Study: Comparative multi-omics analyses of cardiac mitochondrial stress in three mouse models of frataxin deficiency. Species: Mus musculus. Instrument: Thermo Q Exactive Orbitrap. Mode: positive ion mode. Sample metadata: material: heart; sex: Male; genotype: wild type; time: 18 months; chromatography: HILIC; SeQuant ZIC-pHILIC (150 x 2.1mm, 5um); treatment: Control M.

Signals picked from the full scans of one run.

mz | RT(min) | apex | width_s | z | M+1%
213.018 | 11.77 | 4.2e4 | 14 | - | -
365.113 | 11.77 | 3.4e4 | 6 | - | -
238.067 | 11.77 | 3.0e4 | 8 | - | -
178.036 | 11.77 | 2.7e4 | 14 | - | -
289.052 | 11.79 | 3.2e5 | 11 | 1 | 15
422.089 | 11.79 | 1.2e5 | 10 | - | -
267.082 | 11.79 | 1.2e5 | 9 | - | -
219.098 | 11.79 | 7.1e4 | 20 | - | -
273.119 | 11.79 | 6.6e4 | 10 | - | -
446.060 | 11.79 | 6.6e4 | 10 | - | -
289.064 | 11.79 | 6.5e4 | 8 | - | -
247.129 | 11.79 | 6.0e4 | 11 | - | -
249.108 | 11.79 | 5.2e4 | 10 | - | -
273.039 | 11.79 | 4.6e4 | 12 | - | -
259.059 | 11.79 | 4.6e4 | 9 | - | -
255.059 | 11.79 | 4.6e4 | 9 | - | -
169.986 | 11.79 | 4.6e4 | 15 | - | -
307.097 | 11.79 | 4.5e4 | 16 | - | -
159.100 | 11.79 | 4.3e4 | 180 | - | -
147.070 | 11.79 | 3.7e4 | 33 | - | -
373.208 | 11.79 | 3.4e4 | 9 | - | -
233.077 | 11.79 | 3.3e4 | 6 | - | -
438.067 | 11.81 | 1.8e5 | 11 | - | -
232.141 | 11.81 | 1.8e5 | 15 | - | -
156.027 | 11.81 | 1.8e5 | 11 | - | -
311.034 | 11.81 | 1.6e5 | 13 | - | -
638.214 | 11.81 | 1.3e5 | 13 | - | -
328.075 | 11.81 | 6.6e4 | 9 | - | -
115.050 | 11.81 | 6.6e4 | 19 | - | -
284.079 | 11.81 | 3.8e4 | 6 | - | -
277.201 | 11.81 | 3.6e4 | 10 | - | -
479.076 | 11.81 | 3.6e4 | 10 | - | -
147.072 | 11.81 | 3.2e4 | 11 | - | -
250.093 | 11.81 | 3.0e4 | 15 | - | -
130.123 | 11.81 | 2.6e4 | 16 | - | -
298.101 | 11.83 | 1.4e5 | 11 | - | -
333.028 | 11.83 | 1.0e5 | 11 | - | -
256.093 | 11.83 | 1.0e5 | 15 | - | -
204.134 | 11.83 | 8.7e4 | 13 | - | -
313.022 | 11.83 | 4.6e4 | 8 | - | -
460.049 | 11.83 | 4.1e4 | 8 | - | -
288.083 | 11.83 | 3.8e4 | 18 | - | -
290.085 | 11.83 | 3.8e4 | 8 | - | -
261.121 | 11.83 | 3.6e4 | 10 | - | -
246.109 | 11.83 | 3.0e4 | 9 | - | -
327.011 | 11.86 | 1.9e5 | 14 | - | -
138.074 | 11.86 | 1.0e5 | 55 | - | -
147.113 | 11.86 | 8.0e4 | 34 | - | -
132.072 | 11.86 | 6.0e4 | 86 | - | -
132.081 | 11.86 | 4.7e4 | 68 | - | -
215.158 | 11.86 | 4.7e4 | 386 | - | -
167.093 | 11.86 | 4.5e4 | 64 | - | -
280.103 | 11.86 | 4.3e4 | 15 | - | -
212.053 | 11.86 | 3.9e4 | 6 | - | -
332.157 | 11.86 | 3.1e4 | 6 | - | -
343.165 | 11.86 | 2.6e4 | 6 | - | -
151.087 | 11.88 | 2.1e5 | 28 | - | -
146.165 | 11.88 | 2.0e5 | 41 | - | -
318.202 | 11.88 | 1.9e5 | 11 | 1 | 18
522.203 | 11.88 | 1.8e5 | 27 | - | -
250.051 | 11.88 | 1.4e5 | 13 | - | -
271.045 | 11.88 | 9.9e4 | 10 | - | -
169.058 | 11.88 | 9.4e4 | 9 | - | -
89.071 | 11.88 | 7.1e4 | 360 | - | -
199.044 | 11.88 | 6.6e4 | 9 | - | -
170.081 | 11.88 | 3.6e4 | 40 | - | -
105.042 | 11.90 | 2.4e5 | 374 | - | -
336.078 | 11.90 | 6.2e4 | 5 | - | -
332.095 | 11.90 | 6.2e4 | 8 | - | -
270.148 | 11.90 | 4.9e4 | 18 | - | -
319.161 | 11.90 | 3.2e4 | 5 | - | -
112.087 | 11.92 | 6.6e4 | 25 | - | -
275.135 | 11.92 | 4.6e4 | 18 | - | -
269.026 | 11.92 | 3.2e4 | 8 | - | -
144.102 | 11.94 | 1.7e5 | 11 | - | -
190.119 | 11.94 | 1.0e5 | 13 | - | -
333.169 | 11.94 | 9.8e4 | 18 | - | -
133.074 | 11.94 | 7.8e4 | 59 | - | -
132.082 | 11.94 | 6.2e4 | 48 | - | -
323.145 | 11.94 | 5.9e4 | 20 | - | -
284.086 | 11.94 | 5.5e4 | 8 | - | -
122.086 | 11.94 | 4.3e4 | 35 | - | -
122.078 | 11.94 | 4.0e4 | 67 | - | -
222.005 | 11.94 | 3.4e4 | 6 | - | -
164.056 | 11.94 | 3.0e4 | 8 | - | -
216.985 | 11.96 | 2.1e5 | 9 | - | -
276.155 | 11.96 | 1.3e5 | 23 | - | -
542.068 | 11.96 | 9.8e4 | 15 | - | -
290.146 | 11.96 | 9.0e4 | 14 | - | -
184.090 | 11.96 | 8.0e4 | 45 | - | -
247.140 | 11.96 | 6.7e4 | 14 | - | -
562.096 | 11.96 | 6.4e4 | 8 | - | -
150.058 | 11.96 | 4.1e4 | 87 | - | -
124.024 | 11.96 | 3.2e4 | 6 | - | -
306.059 | 11.98 | 3.1e5 | 11 | - | -
388.998 | 11.98 | 2.0e5 | 16 | - | -
205.082 | 11.98 | 1.8e5 | 26 | - | -
470.144 | 11.98 | 1.1e5 | 19 | - | -
326.102 | 11.98 | 1.0e5 | 15 | - | -
262.140 | 11.98 | 6.6e4 | 33 | - | -
157.097 | 11.98 | 5.3e4 | 351 | - | -
173.012 | 11.98 | 4.4e4 | 14 | - | -
173.092 | 11.98 | 4.3e4 | 76 | - | -
406.091 | 11.98 | 3.4e4 | 12 | - | -
292.103 | 12.00 | 2.7e5 | 13 | 1 | 12
219.134 | 12.00 | 2.5e5 | 15 | - | -
302.064 | 12.00 | 1.8e5 | 14 | - | -
561.013 | 12.00 | 1.5e5 | 15 | - | -
382.981 | 12.00 | 1.2e5 | 18 | - | -
284.053 | 12.00 | 9.9e4 | 14 | - | -
421.077 | 12.00 | 6.7e4 | 10 | - | -
277.139 | 12.00 | 6.3e4 | 12 | - | -
368.993 | 12.00 | 4.6e4 | 15 | - | -
164.092 | 12.00 | 4.3e4 | 221 | - | -
304.162 | 12.00 | 3.9e4 | 8 | - | -
358.004 | 12.00 | 3.8e4 | 15 | - | -
748.990 | 12.00 | 2.7e4 | 11 | - | -
252.073 | 12.02 | 1.1e5 | 10 | - | -
186.087 | 12.02 | 8.1e4 | 31 | - | -
232.037 | 12.02 | 6.5e4 | 25 | - | -
530.019 | 12.02 | 6.3e4 | 14 | - | -
312.016 | 12.02 | 5.5e4 | 18 | - | -
324.046 | 12.02 | 4.8e4 | 19 | - | -
277.043 | 12.02 | 4.5e4 | 16 | - | -
353.020 | 12.02 | 4.3e4 | 10 | - | -
176.071 | 12.02 | 3.6e4 | 14 | - | -
470.048 | 12.04 | 2.5e5 | 16 | 1 | 14
260.053 | 12.04 | 2.4e5 | 12 | - | -
174.076 | 12.04 | 4.9e4 | 168 | - | -
711.039 | 12.04 | 4.8e4 | 9 | - | -
524.001 | 12.04 | 4.2e4 | 11 | - | -
178.050 | 12.04 | 4.2e4 | 23 | - | -
192.066 | 12.04 | 3.3e4 | 11 | - | -
134.060 | 12.04 | 3.1e4 | 14 | - | -
230.096 | 12.04 | 2.9e4 | 8 | - | -
517.049 | 12.07 | 2.0e5 | 10 | - | -
218.079 | 12.07 | 1.8e5 | 10 | - | -
257.000 | 12.07 | 1.3e5 | 18 | - | -
320.074 | 12.07 | 1.1e5 | 14 | - | -
298.036 | 12.07 | 6.7e4 | 18 | - | -
181.037 | 12.07 | 6.1e4 | 10 | - | -
727.010 | 12.07 | 6.1e4 | 10 | - | -
416.373 | 12.07 | 5.3e4 | 60 | - | -
241.155 | 12.07 | 5.3e4 | 234 | - | -
156.066 | 12.07 | 5.2e4 | 21 | - | -
154.061 | 12.07 | 5.1e4 | 356 | - | -
319.125 | 12.07 | 5.0e4 | 10 | - | -
658.068 | 12.07 | 4.9e4 | 7 | - | -
680.049 | 12.07 | 4.8e4 | 12 | - | -
179.049 | 12.07 | 4.2e4 | 16 | - | -
380.112 | 12.07 | 4.1e4 | 7 | - | -
167.118 | 12.07 | 3.9e4 | 15 | - | -
231.026 | 12.07 | 3.8e4 | 13 | - | -
282.035 | 12.07 | 3.7e4 | 9 | - | -
627.073 | 12.07 | 3.6e4 | 7 | - | -
336.022 | 12.09 | 3.2e5 | 15 | - | -
486.054 | 12.09 | 2.6e5 | 10 | - | -
255.065 | 12.09 | 2.6e5 | 15 | - | -
508.037 | 12.09 | 2.3e5 | 12 | - | -
455.059 | 12.09 | 1.6e5 | 10 | - | -
554.996 | 12.09 | 1.1e5 | 14 | - | -
293.021 | 12.09 | 1.1e5 | 18 | - | -
539.033 | 12.09 | 1.1e5 | 12 | - | -
335.135 | 12.09 | 1.0e5 | 15 | - | -
253.008 | 12.09 | 9.0e4 | 14 | - | -
116.011 | 12.09 | 8.0e4 | 12 | - | -
296.038 | 12.09 | 6.9e4 | 18 | - | -
327.023 | 12.09 | 5.5e4 | 10 | - | -
477.042 | 12.09 | 5.4e4 | 12 | - | -
327.045 | 12.09 | 5.2e4 | 7 | - | -
467.127 | 12.09 | 4.4e4 | 10 | - | -
696.015 | 12.09 | 4.1e4 | 9 | - | -
353.114 | 12.09 | 3.9e4 | 11 | - | -
713.021 | 12.09 | 3.9e4 | 10 | - | -
188.092 | 12.09 | 3.7e4 | 350 | - | -
443.083 | 12.09 | 3.5e4 | 6 | - | -
259.190 | 12.09 | 3.5e4 | 28 | - | -
333.086 | 12.09 | 3.4e4 | 15 | - | -
396.084 | 12.09 | 3.3e4 | 6 | - | -
754.075 | 12.09 | 3.3e4 | 6 | - | -
356.087 | 12.09 | 3.3e4 | 7 | - | -
161.092 | 12.09 | 2.9e4 | 13 | - | -
248.053 | 12.09 | 2.8e4 | 5 | - | -
220.082 | 12.11 | 3.1e5 | 12 | - | -
164.008 | 12.11 | 2.0e5 | 15 | - | -
247.093 | 12.11 | 1.7e5 | 18 | - | -
508.171 | 12.11 | 1.3e5 | 18 | - | -
205.035 | 12.11 | 1.0e5 | 15 | - | -
235.093 | 12.11 | 9.8e4 | 11 | - | -
701.099 | 12.11 | 8.8e4 | 11 | - | -
155.010 | 12.11 | 7.5e4 | 14 | - | -
276.084 | 12.11 | 6.7e4 | 11 | - | -
239.128 | 12.11 | 6.1e4 | 355 | - | -
176.067 | 12.11 | 5.9e4 | 14 | - | -
251.994 | 12.11 | 5.7e4 | 16 | - | -
187.071 | 12.11 | 5.1e4 | 10 | - | -
390.962 | 12.11 | 5.1e4 | 9 | - | -
509.999 | 12.11 | 4.6e4 | 9 | - | -
210.977 | 12.11 | 4.1e4 | 12 | - | -
425.022 | 12.11 | 3.5e4 | 9 | - | -
222.112 | 12.11 | 2.7e4 | 14 | - | -
212.085 | 12.11 | 2.6e4 | 6 | - | -
386.061 | 12.13 | 7.2e4 | 11 | - | -
250.998 | 12.13 | 6.1e4 | 14 | - | -
142.022 | 12.13 | 4.6e4 | 9 | - | -
120.081 | 12.13 | 3.3e4 | 329 | - | -
182.093 | 12.13 | 3.2e4 | 326 | - | -
154.005 | 12.13 | 3.1e4 | 34 | - | -
190.107 | 12.15 | 2.7e5 | 245 | - | -
191.066 | 12.15 | 2.0e5 | 15 | - | -
582.062 | 12.15 | 7.0e4 | 16 | - | -
417.056 | 12.15 | 6.5e4 | 12 | - | -
244.082 | 12.15 | 6.1e4 | 10 | - | -
732.093 | 12.15 | 4.4e4 | 9 | - | -
113.035 | 12.15 | 3.9e4 | 348 | - | -
450.128 | 12.17 | 1.7e5 | 14 | 1 | 17
267.024 | 12.17 | 1.1e5 | 11 | - | -
176.055 | 12.17 | 1.0e5 | 14 | - | -
184.028 | 12.17 | 8.5e4 | 15 | - | -
173.030 | 12.17 | 7.3e4 | 8 | - | -
209.021 | 12.17 | 6.6e4 | 14 | - | -
274.103 | 12.17 | 5.4e4 | 13 | - | -
497.057 | 12.19 | 1.8e5 | 9 | - | -
466.063 | 12.19 | 7.5e4 | 11 | - | -
191.010 | 12.19 | 7.0e4 | 13 | - | -
293.098 | 12.19 | 6.9e4 | 15 | - | -
223.075 | 12.19 | 5.3e4 | 11 | - | -
353.062 | 12.21 | 3.4e5 | 10 | - | -
384.057 | 12.21 | 2.6e5 | 9 | - | -
406.039 | 12.21 | 2.1e5 | 9 | - | -
519.039 | 12.21 | 6.6e4 | 8 | - | -
477.061 | 12.21 | 6.0e4 | 8 | - | -
429.104 | 12.21 | 5.4e4 | 8 | - | -
334.090 | 12.21 | 5.3e4 | 13 | - | -
559.107 | 12.21 | 5.2e4 | 11 | - | -
398.109 | 12.21 | 4.1e4 | 11 | - | -
261.119 | 12.23 | 5.6e4 | 11 | - | -
315.059 | 12.23 | 3.6e4 | 8 | - | -
342.070 | 12.25 | 1.3e5 | 14 | - | -
216.015 | 12.25 | 1.1e5 | 13 | - | -
536.079 | 12.25 | 9.7e4 | 10 | - | -
600.051 | 12.25 | 7.2e4 | 14 | - | -
347.025 | 12.25 | 6.1e4 | 13 | - | -
445.061 | 12.25 | 6.0e4 | 10 | - | -
375.044 | 12.25 | 4.3e4 | 9 | - | -
315.080 | 12.25 | 3.8e4 | 8 | - | -
339.070 | 12.25 | 3.4e4 | 11 | - | -
212.057 | 12.25 | 2.5e4 | 8 | - | -
423.079 | 12.27 | 3.4e5 | 11 | 1 | 10
468.126 | 12.27 | 1.4e5 | 11 | - | -
213.040 | 12.27 | 1.1e5 | 14 | - | -
622.034 | 12.27 | 5.4e4 | 14 | - | -
516.084 | 12.27 | 3.9e4 | 9 | - | -
850.109 | 12.27 | 3.7e4 | 8 | - | -
147.092 | 12.27 | 3.5e4 | 39 | - | -
285.121 | 12.27 | 3.2e4 | 11 | - | -
210.113 | 12.27 | 2.8e4 | 5 | - | -
290.020 | 12.27 | 2.7e4 | 6 | - | -
234.025 | 12.30 | 2.5e5 | 13 | - | -
322.074 | 12.30 | 1.6e5 | 13 | - | -
569.056 | 12.30 | 1.3e5 | 18 | - | -
195.017 | 12.30 | 6.6e4 | 11 | - | -
296.098 | 12.30 | 5.9e4 | 25 | - | -
194.033 | 12.30 | 4.4e4 | 10 | - | -
210.170 | 12.30 | 2.7e4 | 30 | - | -
163.116 | 12.30 | 2.6e4 | 14 | - | -
184.046 | 12.30 | 2.6e4 | 13 | - | -
159.113 | 12.32 | 2.3e5 | 332 | - | -
260.197 | 12.32 | 1.1e5 | 18 | - | -
423.131 | 12.32 | 1.1e5 | 13 | - | -
510.028 | 12.32 | 9.6e4 | 15 | - | -
752.073 | 12.32 | 6.4e4 | 10 | - | -
262.051 | 12.32 | 5.4e4 | 16 | - | -
270.148 | 12.32 | 4.4e4 | 15 | - | -
519.128 | 12.32 | 4.2e4 | 11 | - | -
210.076 | 12.32 | 3.6e4 | 200 | - | -
152.038 | 12.32 | 3.4e4 | 11 | - | -
214.099 | 12.32 | 3.4e4 | 18 | - | -
191.128 | 12.32 | 2.8e4 | 35 | - | -
279.072 | 12.34 | 9.1e4 | 28 | - | -
333.169 | 12.34 | 8.5e4 | 19 | - | -
194.048 | 12.34 | 5.8e4 | 13 | - | -
166.052 | 12.34 | 5.3e4 | 53 | - | -
327.029 | 12.36 | 7.8e4 | 15 | - | -
661.055 | 12.36 | 6.5e4 | 11 | - | -
456.078 | 12.36 | 5.1e4 | 10 | - | -
526.005 | 12.36 | 3.9e4 | 10 | - | -
185.022 | 12.36 | 3.5e4 | 25 | - | -
207.078 | 12.36 | 3.5e4 | 19 | - | -
84.057 | 12.36 | 2.8e4 | 11 | - | -
184.097 | 12.36 | 2.7e4 | 88 | - | -
124.024 | 12.36 | 2.5e4 | 11 | - | -
855.067 | 12.38 | 2.3e5 | 13 | 1 | 25
615.155 | 12.38 | 2.2e5 | 14 | 1 | 20
389.132 | 12.38 | 2.1e5 | 19 | 1 | 11
684.120 | 12.38 | 1.0e5 | 14 | - | -
491.033 | 12.38 | 9.9e4 | 16 | - | -
287.100 | 12.38 | 5.1e4 | 21 | - | -
507.010 | 12.38 | 5.0e4 | 13 | - | -
732.077 | 12.38 | 4.9e4 | 9 | - | -
819.126 | 12.38 | 4.7e4 | 6 | - | -
668.079 | 12.38 | 4.7e4 | 11 | - | -
170.097 | 12.38 | 3.3e4 | 316 | - | -
591.039 | 12.38 | 3.2e4 | 13 | - | -
118.123 | 12.38 | 2.7e4 | 18 | - | -
672.072 | 12.40 | 4.8e4 | 10 | - | -
877.047 | 12.40 | 4.3e4 | 14 | - | -
136.057 | 12.40 | 3.2e4 | 212 | - | -
625.116 | 12.42 | 2.5e5 | 15 | 1 | 19
262.069 | 12.42 | 1.5e5 | 15 | - | -
177.087 | 12.42 | 1.2e5 | 21 | - | -
237.054 | 12.42 | 4.8e4 | 11 | - | -
190.098 | 12.42 | 3.2e4 | 19 | - | -
684.256 | 12.44 | 7.6e4 | 15 | - | -
308.280 | 12.44 | 3.2e4 | 10 | - | -
338.076 | 12.44 | 3.1e4 | 10 | - | -
166.055 | 12.44 | 2.7e4 | 11 | - | -
422.036 | 12.46 | 7.8e4 | 14 | - | -
263.029 | 12.46 | 6.8e4 | 52 | - | -
874.098 | 12.46 | 5.9e4 | 9 | - | -
405.010 | 12.46 | 5.3e4 | 13 | - | -
233.150 | 12.46 | 4.1e4 | 10 | - | -
110.071 | 12.46 | 3.1e4 | 321 | - | -
277.201 | 12.46 | 2.6e4 | 26 | - | -
335.074 | 12.49 | 1.8e5 | 14 | 1 | 12
205.155 | 12.49 | 1.5e5 | 8 | - | -
630.072 | 12.49 | 1.3e5 | 14 | 1 | 22
472.001 | 12.49 | 7.5e4 | 14 | - | -
114.070 | 12.49 | 4.3e4 | 31 | - | -
331.002 | 12.49 | 2.8e4 | 6 | - | -
776.084 | 12.51 | 9.2e4 | 11 | - | -
469.050 | 12.51 | 7.7e4 | 11 | - | -
484.277 | 12.51 | 6.9e4 | 15 | - | -
230.096 | 12.51 | 3.8e4 | 25 | - | -
250.092 | 12.53 | 7.2e4 | 15 | - | -
191.111 | 12.53 | 2.8e4 | 18 | - | -
428.060 | 12.53 | 2.6e4 | 9 | - | -
188.056 | 12.55 | 5.9e4 | 13 | - | -
451.022 | 12.55 | 5.4e4 | 24 | - | -
248.088 | 12.55 | 4.4e4 | 16 | - | -
342.140 | 12.55 | 4.1e4 | 33 | - | -
509.099 | 12.55 | 2.9e4 | 10 | - | -
371.036 | 12.57 | 2.8e5 | 11 | - | -
168.066 | 12.57 | 1.6e5 | 11 | - | -
195.003 | 12.57 | 1.1e5 | 21 | - | -
221.077 | 12.57 | 8.4e4 | 12 | - | -
490.074 | 12.57 | 6.7e4 | 9 | - | -
344.085 | 12.57 | 6.3e4 | 11 | - | -
447.033 | 12.57 | 5.5e4 | 7 | - | -
226.038 | 12.57 | 5.3e4 | 10 | - | -
706.066 | 12.57 | 4.9e4 | 7 | - | -
612.181 | 12.57 | 3.9e4 | 18 | - | -
214.099 | 12.57 | 3.0e4 | 20 | - | -
697.101 | 12.57 | 3.0e4 | 6 | - | -
629.207 | 12.57 | 2.9e4 | 8 | - | -
212.085 | 12.57 | 2.8e4 | 40 | - | -
144.066 | 12.59 | 2.5e5 | 14 | - | -
364.100 | 12.59 | 1.2e5 | 11 | - | -
253.008 | 12.59 | 1.0e5 | 14 | - | -
279.005 | 12.59 | 4.6e4 | 53 | - | -
526.015 | 12.59 | 3.6e4 | 9 | - | -
243.074 | 12.59 | 2.7e4 | 11 | - | -
212.032 | 12.59 | 2.6e4 | 11 | - | -
300.084 | 12.61 | 2.8e5 | 12 | - | -
373.912 | 12.61 | 1.6e5 | 45 | - | -
346.041 | 12.61 | 1.1e5 | 19 | - | -
142.086 | 12.61 | 8.9e4 | 76 | - | -
401.061 | 12.61 | 4.0e4 | 9 | - | -
459.903 | 12.61 | 3.8e4 | 9 | - | -
178.073 | 12.61 | 3.3e4 | 102 | - | -
768.123 | 12.61 | 3.0e4 | 12 | - | -
350.074 | 12.61 | 3.0e4 | 16 | - | -
275.935 | 12.61 | 2.8e4 | 11 | - | -
170.118 | 12.61 | 2.6e4 | 21 | - | -
202.108 | 12.63 | 1.2e5 | 14 | - | -
231.027 | 12.63 | 7.5e4 | 14 | - | -
248.053 | 12.63 | 7.2e4 | 12 | - | -
213.016 | 12.63 | 6.2e4 | 14 | - | -
247.048 | 12.63 | 4.1e4 | 49 | - | -
97.028 | 12.63 | 4.0e4 | 16 | - | -
613.160 | 12.63 | 3.5e4 | 10 | - | -
120.966 | 12.63 | 3.4e4 | 18 | - | -
136.067 | 12.63 | 2.7e4 | 31 | - | -
371.057 | 12.63 | 2.6e4 | 7 | - | -
116.011 | 12.65 | 1.5e5 | 15 | - | -
218.102 | 12.65 | 1.2e5 | 412 | - | -
196.961 | 12.65 | 1.1e5 | 14 | - | -
123.044 | 12.65 | 1.1e5 | 12 | - | -
227.100 | 12.65 | 7.1e4 | 14 | - | -
507.919 | 12.65 | 4.0e4 | 10 | - | -
294.938 | 12.65 | 3.8e4 | 10 | - | -
508.003 | 12.65 | 3.6e4 | 11 | - | -
197.092 | 12.65 | 3.5e4 | 329 | - | -
310.096 | 12.65 | 3.2e4 | 16 | - | -
311.964 | 12.65 | 3.0e4 | 10 | - | -
415.885 | 12.65 | 2.5e4 | 10 | - | -
144.982 | 12.67 | 3.3e5 | 42 | - | -
140.011 | 12.67 | 3.1e5 | 23 | - | -
98.984 | 12.67 | 1.7e5 | 23 | - | -
192.033 | 12.67 | 1.6e5 | 14 | - | -
